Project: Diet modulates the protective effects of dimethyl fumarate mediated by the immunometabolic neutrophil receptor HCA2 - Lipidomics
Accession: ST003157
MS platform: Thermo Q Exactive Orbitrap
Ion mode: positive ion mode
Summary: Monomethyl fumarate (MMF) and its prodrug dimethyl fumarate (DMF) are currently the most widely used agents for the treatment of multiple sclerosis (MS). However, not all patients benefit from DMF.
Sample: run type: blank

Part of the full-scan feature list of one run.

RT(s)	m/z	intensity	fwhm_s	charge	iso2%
1819	1077.795	1.8e4	19	-	-
1819	323.988	1.7e4	10	-	-
1820	1003.849	2.6e4	97	-	-
1820	816.841	2.4e4	29	-	-
1821	713.847	2.2e4	20	-	-
1821	600.469	2.1e4	25	-	-
1823	813.847	1.8e4	12	-	-
1824	743.866	2.7e4	84	-	-
1824	431.918	2.5e4	213	-	-
1824	607.510	2.3e4	189	-	-
1824	339.345	2.2e4	220	-	-
1824	802.868	2.2e4	25	-	-
1824	525.470	2.1e4	32	-	-
1824	706.934	2.1e4	11	-	-
1824	910.897	1.9e4	10	-	-
1824	761.096	1.9e4	12	-	-
1824	993.817	1.4e4	15	-	-
1825	597.895	4.6e4	882	-	-
1825	1104.746	2.4e4	26	-	-
1825	723.841	2.0e4	9	-	-
1825	1118.760	1.9e4	13	-	-
1827	1054.088	2.0e4	7	-	-
1827	1155.811	1.9e4	42	-	-
1827	1115.780	1.8e4	13	-	-
1827	801.694	1.8e4	10	-	-
1827	757.882	1.7e4	19	-	-
1827	424.363	1.6e4	15	-	-
1828	731.900	2.5e4	17	-	-
1828	666.592	2.4e4	165	-	-
1828	1130.790	2.2e4	34	-	-
1828	1043.804	2.2e4	14	-	-
1828	1236.736	2.1e4	13	-	-
1828	1009.810	1.8e4	7	-	-
1828	919.818	1.7e4	11	-	-
1828	941.822	1.7e4	10	-	-
1828	799.679	1.6e4	16	-	-
1829	1194.244	2.4e4	61	-	-
1829	1222.276	2.3e4	44	-	-
1829	1199.758	1.8e4	19	-	-
1829	1138.181	1.8e4	10	-	-
